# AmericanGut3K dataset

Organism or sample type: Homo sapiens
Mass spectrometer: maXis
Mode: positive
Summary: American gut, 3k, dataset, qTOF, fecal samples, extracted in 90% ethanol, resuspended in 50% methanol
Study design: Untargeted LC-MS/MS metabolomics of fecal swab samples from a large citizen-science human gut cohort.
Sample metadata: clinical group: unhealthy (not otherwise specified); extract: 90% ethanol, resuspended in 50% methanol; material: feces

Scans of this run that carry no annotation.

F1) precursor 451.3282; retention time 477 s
311.293 <999>; 133.085 <723>; 89.060 <472>; 312.296 <371>; 98.984 <249>; 221.139 <187>; 227.198 <158>; 183.173 <154>; 267.264 <147>; 134.084 <109>; 171.141 <109>; 123.114 <96>; 255.288 <91>; 80.053 <87>

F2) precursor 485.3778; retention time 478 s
485.384 <999>; 311.292 <144>; 312.292 <58>; 144.075 <45>; 121.097 <41>; 109.105 <39>; 429.289 <37>; 244.043 <36>; 89.059 <34>; 211.114 <33>; 117.093 <32>; 175.132 <32>; 131.075 <30>; 470.327 <29>

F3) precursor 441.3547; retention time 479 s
441.353 <999>; 311.295 <190>; 263.277 <82>; 312.301 <74>; 338.344 <74>; 424.336 <64>; 375.761 <62>; 226.939 <59>; 195.110 <55>; 195.078 <48>; 311.232 <44>; 321.331 <40>; 155.149 <38>; 439.340 <37>

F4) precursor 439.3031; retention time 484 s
439.299 <999>; 98.992 <144>; 437.314 <125>; 300.286 <114>; 109.098 <109>; 98.973 <95>; 118.999 <87>; 149.135 <87>; 144.066 <84>; 226.172 <82>; 147.025 <68>; 292.254 <54>; 217.000 <49>

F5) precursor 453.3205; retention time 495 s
453.318 <999>; 98.984 <157>; 157.127 <51>; 85.103 <41>; 433.303 <40>; 171.134 <37>; 83.084 <34>; 333.195 <34>; 236.244 <29>; 409.240 <29>; 433.388 <29>; 195.100 <28>; 451.350 <27>; 419.373 <24>

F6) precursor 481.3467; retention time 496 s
311.294 <999>; 481.350 <659>; 312.296 <410>; 461.383 <130>; 95.088 <105>; 212.851 <65>; 168.106 <57>; 256.821 <55>; 313.293 <47>; 124.923 <42>; 359.335 <42>; 479.041 <42>; 244.053 <40>; 423.339 <38>

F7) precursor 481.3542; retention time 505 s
481.348 <999>; 275.270 <50>; 281.065 <47>; 85.029 <41>; 89.061 <41>; 319.299 <41>; 156.149 <40>; 228.201 <40>; 313.303 <40>; 341.335 <37>; 427.239 <37>; 465.396 <37>; 227.199 <35>; 311.290 <35>

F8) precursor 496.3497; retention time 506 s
98.983 <999>; 493.359 <585>; 494.353 <343>; 494.565 <300>; 480.405 <271>; 117.089 <250>; 428.197 <243>; 139.156 <236>; 325.302 <228>; 135.114 <207>; 233.167 <200>; 317.306 <193>; 81.033 <186>; 374.319 <186>

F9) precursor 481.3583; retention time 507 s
481.353 <999>; 89.058 <173>; 85.026 <109>; 87.048 <77>; 307.310 <75>; 233.173 <73>; 209.082 <60>; 467.375 <60>; 237.808 <53>; 283.264 <45>; 478.947 <41>

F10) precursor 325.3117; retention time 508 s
284.295 <999>; 285.297 <190>

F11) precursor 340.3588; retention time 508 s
340.354 <999>; 338.348 <364>; 284.289 <166>; 254.258 <105>; 321.303 <105>; 285.297 <99>; 322.312 <93>; 212.199 <89>; 223.203 <83>; 268.264 <80>; 269.226 <80>; 280.294 <80>; 153.130 <77>; 213.158 <77>

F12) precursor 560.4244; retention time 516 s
117.089 <999>; 115.111 <396>; 175.130 <378>; 557.440 <306>; 233.174 <277>; 171.135 <197>; 173.151 <188>; 558.436 <170>; 557.387 <123>; 86.059 <98>; 176.134 <96>; 311.295 <96>; 99.080 <94>; 199.135 <92>

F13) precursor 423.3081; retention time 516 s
423.312 <999>; 144.070 <86>; 227.201 <86>; 178.119 <81>; 125.092 <75>; 134.087 <64>; 345.339 <64>; 95.087 <62>; 277.206 <62>; 363.332 <62>; 404.378 <57>; 301.227 <55>; 385.353 <55>; 259.231 <51>

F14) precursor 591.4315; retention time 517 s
227.200 <999>; 311.293 <961>; 591.424 <918>; 310.311 <205>; 312.296 <171>; 228.205 <146>; 339.330 <126>; 89.059 <125>; 199.169 <117>; 87.042 <110>; 133.086 <99>; 589.390 <91>; 255.229 <80>; 333.184 <72>

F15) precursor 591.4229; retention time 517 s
591.423 <999>; 227.202 <965>; 311.294 <640>; 588.887 <266>; 310.307 <251>; 588.383 <148>; 228.206 <143>; 312.299 <142>; 589.396 <107>; 89.058 <92>; 165.090 <83>; 131.066 <78>; 87.045 <74>; 433.789 <60>

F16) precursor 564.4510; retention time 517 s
311.295 <999>; 564.449 <310>; 312.299 <289>; 227.201 <208>; 131.070 <87>; 310.312 <86>; 561.313 <52>; 87.046 <50>; 175.130 <49>; 177.115 <49>; 561.358 <47>; 165.089 <44>; 562.324 <44>; 103.038 <42>

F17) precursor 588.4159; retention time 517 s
227.200 <999>; 311.296 <196>; 199.136 <155>; 585.432 <155>; 585.919 <131>; 228.202 <119>; 309.278 <110>; 586.430 <105>; 441.269 <70>; 586.036 <55>; 199.173 <49>; 195.147 <48>; 229.209 <48>; 255.231 <48>

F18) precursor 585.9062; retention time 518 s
227.200 <999>; 228.205 <315>; 585.909 <252>; 582.405 <207>; 199.134 <119>; 89.056 <95>; 309.280 <94>; 255.229 <74>; 582.905 <72>; 311.294 <66>; 486.315 <62>; 121.098 <61>; 110.105 <60>; 312.296 <56>

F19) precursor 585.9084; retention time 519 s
227.201 <999>; 585.912 <225>; 228.203 <145>; 199.132 <87>; 345.351 <78>; 199.168 <68>; 323.211 <66>; 117.090 <49>; 133.083 <46>; 583.414 <46>; 309.273 <41>; 183.170 <40>; 406.389 <38>; 582.406 <38>

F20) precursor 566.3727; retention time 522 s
566.374 <999>; 227.199 <415>; 282.280 <96>; 255.230 <73>; 310.303 <60>; 283.269 <47>; 564.405 <44>; 563.900 <38>; 228.203 <35>; 285.267 <31>; 311.291 <31>; 563.384 <30>; 133.090 <27>; 229.207 <24>

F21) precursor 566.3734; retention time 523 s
227.199 <999>; 566.373 <989>; 564.388 <324>; 228.205 <212>; 311.298 <202>; 563.899 <138>; 310.306 <115>; 282.280 <109>; 283.270 <83>; 117.052 <82>; 183.175 <78>; 175.131 <77>; 116.083 <74>; 204.153 <72>

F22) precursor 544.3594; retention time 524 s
544.365 <999>; 227.198 <499>; 228.200 <89>; 113.140 <75>; 541.410 <72>; 89.057 <69>; 467.826 <67>; 165.089 <63>; 509.336 <61>; 133.088 <59>; 227.160 <59>; 529.400 <54>; 273.190 <53>; 542.447 <51>

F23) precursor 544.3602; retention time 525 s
544.362 <999>; 227.201 <275>; 165.090 <272>; 116.070 <95>; 541.904 <95>; 279.690 <54>; 293.210 <52>; 151.150 <50>; 516.247 <49>; 541.811 <46>; 99.115 <45>; 115.078 <45>; 443.780 <45>; 244.163 <43>

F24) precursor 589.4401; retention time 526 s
255.232 <999>; 171.137 <781>; 199.169 <615>; 227.201 <593>; 117.090 <372>; 173.153 <349>; 587.417 <206>; 115.111 <173>; 175.134 <155>; 233.170 <149>; 256.234 <85>; 575.449 <81>; 101.094 <64>; 172.142 <60>

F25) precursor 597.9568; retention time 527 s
115.111 <999>; 117.092 <764>; 173.151 <633>; 311.297 <456>; 231.195 <396>; 214.159 <298>; 243.175 <243>; 289.233 <230>; 227.200 <208>; 233.172 <175>; 87.044 <145>; 521.398 <140>; 369.222 <123>

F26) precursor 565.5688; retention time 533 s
565.570 <999>; 310.310 <703>; 282.276 <420>; 299.303 <250>; 281.296 <207>; 311.310 <198>; 117.090 <196>; 309.320 <175>; 227.202 <126>; 99.075 <98>; 283.282 <92>; 199.165 <90>; 240.243 <87>; 172.119 <73>

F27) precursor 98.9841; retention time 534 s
98.983 <999>; 98.072 <58>; 98.951 <54>

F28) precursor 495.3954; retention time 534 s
98.983 <999>; 267.171 <307>; 435.361 <268>; 83.091 <110>; 457.345 <110>; 436.367 <107>; 98.091 <87>; 95.087 <74>; 271.287 <66>; 177.123 <64>; 116.995 <51>; 437.352 <51>; 203.118 <46>; 346.813 <46>

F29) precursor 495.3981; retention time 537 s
98.984 <999>; 435.363 <249>; 116.993 <158>; 283.171 <106>; 267.171 <91>; 457.349 <90>; 255.236 <81>; 436.361 <61>; 90.974 <59>; 205.110 <59>; 283.253 <57>; 268.175 <52>; 173.023 <50>; 267.067 <45>

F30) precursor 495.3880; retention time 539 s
98.983 <999>; 116.994 <177>; 267.178 <158>; 435.369 <132>; 169.197 <97>; 436.366 <95>; 493.547 <88>; 462.488 <82>; 457.334 <78>; 266.283 <76>; 87.044 <65>; 437.375 <65>; 141.159 <58>; 310.111 <54>

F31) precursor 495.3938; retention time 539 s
98.984 <999>; 435.365 <293>; 457.356 <204>; 116.993 <142>; 267.173 <100>; 255.237 <90>; 446.323 <67>; 80.971 <65>; 171.013 <62>; 318.225 <62>; 268.170 <58>; 480.364 <58>; 293.288 <56>; 113.130 <52>

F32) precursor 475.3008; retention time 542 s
98.983 <999>; 435.356 <122>; 267.171 <119>; 116.995 <77>; 436.368 <56>; 363.176 <50>; 473.341 <36>; 165.089 <34>; 308.121 <33>; 252.047 <32>; 335.050 <31>; 283.247 <29>; 170.203 <29>; 419.244 <28>

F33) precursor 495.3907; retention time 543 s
98.983 <999>; 435.364 <314>; 116.995 <238>; 267.173 <205>; 87.044 <103>; 155.009 <65>; 98.962 <53>; 121.103 <52>; 99.082 <42>; 436.358 <42>; 477.181 <42>; 195.162 <41>; 264.269 <37>; 457.342 <35>

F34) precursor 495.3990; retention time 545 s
98.982 <999>; 435.356 <172>; 267.173 <158>; 457.339 <152>; 116.995 <93>; 465.381 <93>; 251.286 <85>; 436.365 <72>; 187.033 <60>; 269.190 <60>; 148.118 <55>; 348.228 <55>; 115.076 <50>; 323.253 <50>

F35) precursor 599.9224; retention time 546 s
227.201 <999>; 255.234 <652>; 228.206 <460>; 597.431 <343>; 599.924 <302>; 131.068 <216>; 199.168 <209>; 117.090 <196>; 315.282 <168>; 132.072 <158>; 284.262 <151>; 169.118 <148>; 157.127 <144>; 579.496 <144>

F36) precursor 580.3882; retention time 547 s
580.390 <999>; 255.234 <251>; 228.206 <144>; 227.199 <137>; 283.267 <122>; 117.091 <103>; 87.042 <92>; 120.843 <90>; 311.309 <81>; 211.206 <79>; 115.077 <76>; 289.082 <70>; 360.756 <68>; 578.422 <68>

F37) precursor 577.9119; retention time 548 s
255.230 <999>; 186.126 <947>; 227.203 <947>; 117.091 <746>; 577.913 <733>; 575.373 <474>; 81.029 <441>; 175.132 <396>; 576.378 <383>; 487.327 <370>; 234.185 <357>; 349.350 <357>; 228.206 <344>; 302.211 <324>

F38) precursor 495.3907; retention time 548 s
98.984 <999>; 267.172 <316>; 435.357 <200>; 436.367 <106>; 457.340 <101>; 116.994 <90>; 268.177 <57>; 493.242 <51>; 89.057 <47>; 358.253 <43>; 113.130 <41>; 285.182 <34>; 493.473 <33>; 437.227 <31>

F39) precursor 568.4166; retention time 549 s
565.563 <999>; 310.310 <928>; 282.280 <911>; 566.566 <595>; 327.337 <274>; 299.306 <268>; 311.315 <250>; 281.295 <248>; 283.283 <238>; 309.330 <159>; 117.090 <138>; 175.132 <96>; 227.199 <78>; 300.306 <77>

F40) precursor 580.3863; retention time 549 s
580.388 <999>; 227.199 <363>; 255.230 <363>; 175.133 <228>; 578.413 <170>; 117.088 <164>; 133.089 <135>; 204.152 <111>; 215.144 <105>; 265.864 <105>; 171.138 <103>; 364.398 <94>; 186.122 <88>; 161.120 <78>

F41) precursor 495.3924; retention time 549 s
98.983 <999>; 267.171 <208>; 435.355 <184>; 457.350 <74>; 453.331 <59>; 85.099 <57>; 87.042 <53>; 116.987 <46>; 436.375 <33>; 493.363 <33>; 493.241 <32>; 493.543 <30>; 194.203 <28>; 171.018 <27>

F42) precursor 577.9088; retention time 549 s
227.198 <999>; 575.381 <779>; 577.903 <591>; 117.090 <560>; 215.146 <439>; 255.222 <414>; 273.183 <414>; 186.122 <408>; 115.074 <390>; 283.250 <366>; 576.387 <329>; 331.224 <292>; 291.218 <268>; 233.167 <256>

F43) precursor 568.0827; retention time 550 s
282.280 <999>; 565.565 <995>; 310.310 <875>; 566.570 <571>; 311.315 <330>; 283.283 <223>; 117.091 <190>; 309.327 <185>; 175.131 <176>; 327.336 <168>; 299.305 <166>; 281.294 <128>; 233.171 <79>; 227.197 <69>

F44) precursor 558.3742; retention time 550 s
558.376 <999>; 124.086 <583>; 227.201 <329>; 255.232 <318>; 556.366 <236>; 357.280 <160>; 555.397 <142>; 504.325 <121>; 367.350 <114>; 81.031 <98>; 165.094 <96>; 87.042 <89>; 130.082 <80>; 555.461 <80>

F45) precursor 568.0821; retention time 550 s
282.278 <999>; 565.565 <842>; 310.311 <808>; 566.569 <472>; 299.306 <277>; 311.313 <275>; 309.326 <268>; 283.279 <234>; 175.134 <150>; 117.089 <141>; 327.334 <138>; 281.295 <131>; 233.176 <63>; 204.155 <59>

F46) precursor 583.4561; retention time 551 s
583.454 <999>; 581.441 <140>; 117.091 <104>; 283.265 <69>; 244.165 <58>; 357.285 <57>; 371.244 <54>; 157.099 <43>; 233.177 <41>; 525.356 <41>; 167.107 <35>; 581.390 <35>; 133.085 <34>; 285.067 <32>

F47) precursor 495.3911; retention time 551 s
98.983 <999>; 435.356 <146>; 267.171 <142>; 453.335 <64>; 436.339 <51>; 436.364 <49>; 116.993 <47>; 187.042 <42>; 493.225 <40>; 283.172 <31>; 371.077 <31>; 177.030 <30>; 87.043 <29>; 100.990 <28>

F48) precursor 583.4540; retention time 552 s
581.439 <999>; 583.452 <801>; 117.090 <120>; 283.266 <62>; 244.163 <62>; 580.392 <50>; 215.144 <47>; 331.225 <47>; 175.130 <40>; 186.120 <40>; 133.085 <36>; 233.173 <36>; 247.838 <30>; 581.317 <30>

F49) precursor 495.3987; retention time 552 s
98.984 <999>; 435.354 <291>; 267.174 <168>; 457.330 <75>; 283.166 <71>; 187.037 <69>; 99.012 <48>; 493.405 <45>; 476.387 <41>; 354.705 <40>; 308.122 <39>; 453.304 <38>; 480.489 <34>; 116.999 <31>

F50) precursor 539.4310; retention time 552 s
539.435 <999>; 282.282 <452>; 536.359 <282>; 537.542 <193>; 281.295 <135>; 537.359 <101>; 283.287 <88>; 536.871 <82>; 87.045 <66>; 283.265 <59>; 299.306 <58>; 537.251 <54>; 357.197 <52>; 537.848 <52>

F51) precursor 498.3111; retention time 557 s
98.983 <999>; 435.361 <236>; 457.336 <190>; 267.176 <147>; 495.569 <138>; 495.407 <101>; 478.504 <99>; 436.364 <92>; 268.173 <85>; 458.348 <81>; 496.407 <64>; 87.001 <58>; 137.005 <57>; 183.119 <57>

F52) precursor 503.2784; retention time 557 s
87.047 <999>; 501.351 <972>; 406.273 <918>; 307.254 <811>; 240.150 <784>; 154.001 <702>; 441.009 <675>; 227.198 <648>; 423.185 <594>; 145.089 <567>; 189.126 <567>; 277.083 <540>; 381.339 <486>; 443.300 <432>

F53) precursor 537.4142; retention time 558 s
537.412 <999>; 282.277 <52>; 299.306 <32>; 175.137 <31>; 281.295 <30>; 355.072 <29>; 282.306 <27>; 283.280 <24>; 331.078 <24>; 141.173 <23>; 489.732 <22>; 117.083 <21>; 311.299 <21>; 327.831 <19>

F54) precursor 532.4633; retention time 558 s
227.201 <999>; 229.158 <92>; 162.133 <83>; 333.262 <83>; 117.080 <76>; 253.176 <69>; 234.081 <65>; 370.811 <60>; 530.384 <60>; 98.985 <58>; 193.085 <58>; 198.910 <58>; 228.201 <58>; 498.274 <58>

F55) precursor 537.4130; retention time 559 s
537.411 <999>; 282.280 <159>; 198.911 <84>; 283.257 <68>; 299.309 <46>; 267.317 <34>; 177.116 <34>; 255.234 <34>; 312.255 <34>; 508.980 <34>; 87.036 <28>; 247.097 <28>; 310.263 <28>; 105.036 <28>

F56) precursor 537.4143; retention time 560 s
537.414 <999>; 282.281 <575>; 283.282 <309>; 101.074 <130>; 264.270 <111>; 284.289 <105>; 299.310 <99>; 381.781 <93>; 535.330 <93>; 535.589 <77>; 281.295 <74>; 328.200 <71>; 197.097 <65>; 198.910 <62>

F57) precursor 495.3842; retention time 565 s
98.983 <999>; 267.170 <368>; 435.351 <163>; 457.351 <96>; 436.361 <91>; 116.992 <75>; 475.418 <58>; 100.990 <48>; 157.121 <47>; 229.897 <47>; 255.234 <41>; 285.176 <40>; 268.134 <38>; 311.312 <37>

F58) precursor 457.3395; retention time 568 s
289.152 <999>; 455.320 <856>; 315.187 <696>; 97.100 <678>; 256.161 <517>; 197.056 <482>; 269.097 <446>; 449.237 <428>; 454.466 <428>; 412.282 <393>; 117.088 <375>; 451.537 <375>; 299.336 <321>; 400.384 <321>

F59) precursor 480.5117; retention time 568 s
480.518 <999>; 98.983 <403>; 100.987 <109>; 436.355 <106>; 80.975 <97>; 286.183 <97>; 111.111 <91>; 257.265 <91>; 387.262 <91>; 465.390 <91>; 460.343 <87>; 133.100 <81>; 241.266 <78>; 407.283 <78>

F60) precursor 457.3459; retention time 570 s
457.344 <999>; 153.005 <42>; 454.469 <38>; 253.063 <33>; 436.273 <33>; 411.263 <31>; 455.251 <31>; 190.903 <27>; 455.298 <27>; 229.032 <26>; 305.844 <24>; 411.400 <24>

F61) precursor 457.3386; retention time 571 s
457.340 <999>; 411.283 <98>; 455.460 <56>; 455.321 <44>; 371.244 <37>; 95.081 <35>; 226.024 <35>

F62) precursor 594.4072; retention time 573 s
594.404 <999>; 227.196 <457>; 255.235 <345>; 310.314 <342>; 591.924 <269>; 592.431 <266>; 283.254 <194>; 85.100 <179>; 87.042 <173>; 311.290 <142>; 340.290 <121>; 186.126 <118>; 320.739 <118>; 479.345 <118>

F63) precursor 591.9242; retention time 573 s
283.265 <999>; 227.197 <751>; 310.309 <527>; 589.441 <472>; 284.271 <465>; 255.234 <395>; 589.348 <364>; 509.219 <341>; 525.313 <341>; 563.287 <333>; 590.352 <279>; 323.210 <263>; 464.202 <256>; 99.080 <248>

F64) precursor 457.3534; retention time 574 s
171.018 <999>; 266.202 <539>; 203.102 <492>; 354.373 <412>; 454.426 <365>; 455.321 <365>; 270.235 <349>; 219.096 <333>; 411.203 <333>

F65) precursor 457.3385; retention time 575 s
457.340 <999>; 175.102 <69>; 226.121 <45>; 136.988 <43>; 454.420 <43>; 343.083 <38>; 137.010 <35>; 454.332 <33>; 397.333 <28>

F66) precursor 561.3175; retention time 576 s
559.383 <999>; 561.323 <774>; 124.085 <287>; 291.262 <96>; 516.311 <74>; 515.326 <67>; 559.505 <63>; 179.141 <60>; 125.085 <54>; 457.280 <49>; 559.296 <45>; 400.239 <44>; 206.130 <42>; 456.420 <42>

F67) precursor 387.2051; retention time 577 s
387.200 <999>; 385.253 <213>; 283.149 <88>; 87.044 <82>; 385.162 <65>; 371.216 <63>; 223.066 <57>; 341.195 <55>; 346.974 <53>; 285.124 <49>; 385.313 <49>; 101.053 <47>; 225.045 <43>; 242.142 <43>

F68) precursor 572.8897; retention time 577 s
572.892 <999>; 569.473 <368>; 570.428 <342>; 228.199 <294>; 227.203 <279>; 298.313 <247>; 261.224 <189>; 529.529 <179>; 238.961 <168>; 569.361 <163>; 564.830 <158>; 556.486 <152>; 570.327 <152>; 217.175 <142>

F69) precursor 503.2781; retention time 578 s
501.342 <999>; 340.158 <417>; 457.264 <382>; 342.761 <330>; 458.289 <330>; 201.109 <295>; 484.474 <252>; 169.197 <243>; 341.205 <226>; 399.233 <226>; 499.356 <217>; 191.900 <208>; 501.246 <200>; 498.937 <191>

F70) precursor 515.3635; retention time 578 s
515.357 <999>; 165.091 <122>; 116.992 <92>; 275.109 <87>; 89.057 <82>; 288.346 <82>; 369.214 <82>; 119.090 <66>; 176.960 <61>; 469.253 <56>; 470.326 <56>; 275.203 <54>; 457.374 <54>; 380.392 <51>

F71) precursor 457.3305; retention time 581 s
123.122 <999>; 411.268 <972>; 411.244 <783>; 395.171 <756>; 455.302 <675>; 280.206 <567>; 189.051 <540>; 454.378 <540>

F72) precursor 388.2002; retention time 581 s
388.206 <999>; 283.140 <420>; 132.080 <318>; 133.086 <318>; 341.197 <318>; 386.266 <284>; 384.363 <261>; 283.263 <227>

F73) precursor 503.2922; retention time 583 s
501.342 <999>; 443.404 <481>; 210.114 <468>; 311.198 <455>; 328.754 <443>; 472.795 <405>; 163.901 <379>; 451.218 <367>; 168.074 <354>; 500.355 <329>; 396.388 <316>; 460.980 <266>; 461.046 <228>

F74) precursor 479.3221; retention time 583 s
479.321 <999>; 98.982 <979>; 267.168 <214>; 436.366 <165>; 476.297 <142>; 435.373 <129>; 87.042 <114>; 124.937 <106>; 98.957 <95>; 477.290 <75>; 214.109 <67>; 419.316 <62>; 252.280 <59>; 311.124 <59>

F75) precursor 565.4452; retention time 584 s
565.448 <999>; 282.280 <203>; 562.363 <149>; 310.312 <124>; 562.336 <95>; 563.352 <95>; 395.390 <89>; 563.425 <89>; 562.549 <87>; 547.561 <85>; 281.294 <72>; 487.168 <70>; 299.304 <66>; 283.265 <64>

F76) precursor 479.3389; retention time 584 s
98.984 <999>; 116.996 <213>; 436.362 <195>; 124.941 <157>; 436.978 <130>; 435.358 <121>; 268.183 <112>; 395.303 <86>; 477.315 <83>; 299.026 <77>; 462.252 <71>; 477.415 <68>; 227.199 <62>; 386.194 <62>

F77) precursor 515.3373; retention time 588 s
283.254 <999>; 513.291 <968>; 288.826 <937>; 115.111 <905>; 470.317 <905>; 474.973 <812>; 353.333 <781>; 459.331 <781>; 413.285 <749>; 512.392 <718>; 205.110 <687>; 257.253 <625>; 445.814 <593>; 507.878 <531>

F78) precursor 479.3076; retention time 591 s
98.982 <999>; 435.363 <539>; 124.940 <482>; 477.338 <321>; 476.315 <310>; 227.212 <275>; 253.103 <275>; 267.166 <264>; 267.106 <241>; 428.373 <241>; 459.020 <230>; 437.361 <207>; 251.038 <195>

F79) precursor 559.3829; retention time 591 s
559.382 <999>; 124.086 <218>; 557.361 <176>; 515.328 <170>; 556.429 <152>; 203.126 <144>; 556.380 <117>; 270.865 <109>; 176.939 <107>; 117.089 <96>; 264.188 <96>; 183.049 <93>; 80.948 <85>; 87.043 <83>

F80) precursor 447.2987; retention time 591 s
445.239 <999>; 283.268 <117>; 445.312 <93>; 399.235 <91>; 203.147 <85>; 195.128 <67>; 380.753 <61>; 253.123 <59>; 421.338 <48>; 445.171 <43>

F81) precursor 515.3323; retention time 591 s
81.072 <999>; 453.024 <641>; 513.339 <528>; 270.302 <490>; 435.365 <471>; 285.865 <452>; 190.904 <434>; 354.782 <358>; 469.322 <339>

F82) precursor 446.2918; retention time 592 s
444.296 <999>; 400.249 <785>; 227.208 <607>; 399.243 <607>; 443.334 <607>; 145.953 <500>; 256.240 <464>; 223.027 <446>; 320.104 <446>; 253.034 <357>; 147.148 <339>; 162.988 <339>; 329.157 <339>; 255.226 <321>

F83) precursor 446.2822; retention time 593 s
399.233 <999>; 443.337 <960>; 227.197 <596>; 191.004 <557>; 402.257 <500>; 209.008 <442>; 271.978 <442>; 341.191 <442>; 252.037 <384>; 400.243 <384>; 443.301 <346>; 158.963 <327>; 398.261 <327>

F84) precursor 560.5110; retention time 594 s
515.318 <999>; 558.452 <589>; 328.213 <520>; 225.113 <506>; 140.046 <452>; 469.315 <452>; 229.138 <411>; 455.479 <397>; 400.243 <370>; 124.038 <356>; 125.089 <342>; 435.359 <342>; 558.206 <342>; 558.550 <342>

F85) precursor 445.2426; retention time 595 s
445.242 <999>; 443.322 <242>; 169.194 <77>; 432.711 <62>; 332.297 <60>; 309.038 <53>; 425.258 <51>; 443.257 <49>; 227.200 <47>; 408.166 <45>; 427.148 <38>

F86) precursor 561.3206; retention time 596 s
561.324 <999>; 559.380 <736>; 559.517 <216>; 515.306 <120>; 264.276 <100>; 282.281 <95>; 327.348 <91>; 559.450 <77>; 559.568 <70>; 262.252 <66>; 205.136 <64>; 378.991 <64>; 445.232 <54>; 471.120 <52>

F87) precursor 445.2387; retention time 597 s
445.238 <999>; 399.233 <184>; 443.311 <129>; 443.350 <76>; 338.318 <62>; 341.085 <62>; 441.045 <62>; 443.450 <60>; 165.089 <57>; 281.168 <52>; 442.441 <52>; 442.890 <52>; 336.979 <50>; 222.145 <45>

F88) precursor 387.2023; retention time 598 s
387.199 <999>; 385.256 <249>; 341.198 <142>; 155.026 <75>; 151.139 <69>; 303.299 <41>; 360.982 <41>

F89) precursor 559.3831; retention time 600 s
559.384 <999>; 203.127 <339>; 557.373 <230>; 515.320 <199>; 87.042 <161>; 292.158 <126>; 205.110 <115>; 424.340 <112>; 550.020 <108>; 301.054 <105>; 487.535 <105>; 476.250 <101>; 174.947 <84>; 215.168 <84>

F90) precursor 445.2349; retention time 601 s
445.241 <999>; 443.312 <240>; 183.069 <83>; 165.094 <81>; 414.197 <68>; 118.084 <58>; 284.955 <56>; 262.890 <52>; 377.152 <41>; 443.210 <35>; 400.233 <33>

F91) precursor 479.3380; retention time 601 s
98.982 <999>; 133.083 <291>; 311.125 <242>; 476.314 <218>; 309.189 <182>; 477.385 <182>; 89.062 <176>; 284.258 <157>; 476.215 <139>; 223.061 <109>; 283.250 <109>; 436.360 <103>
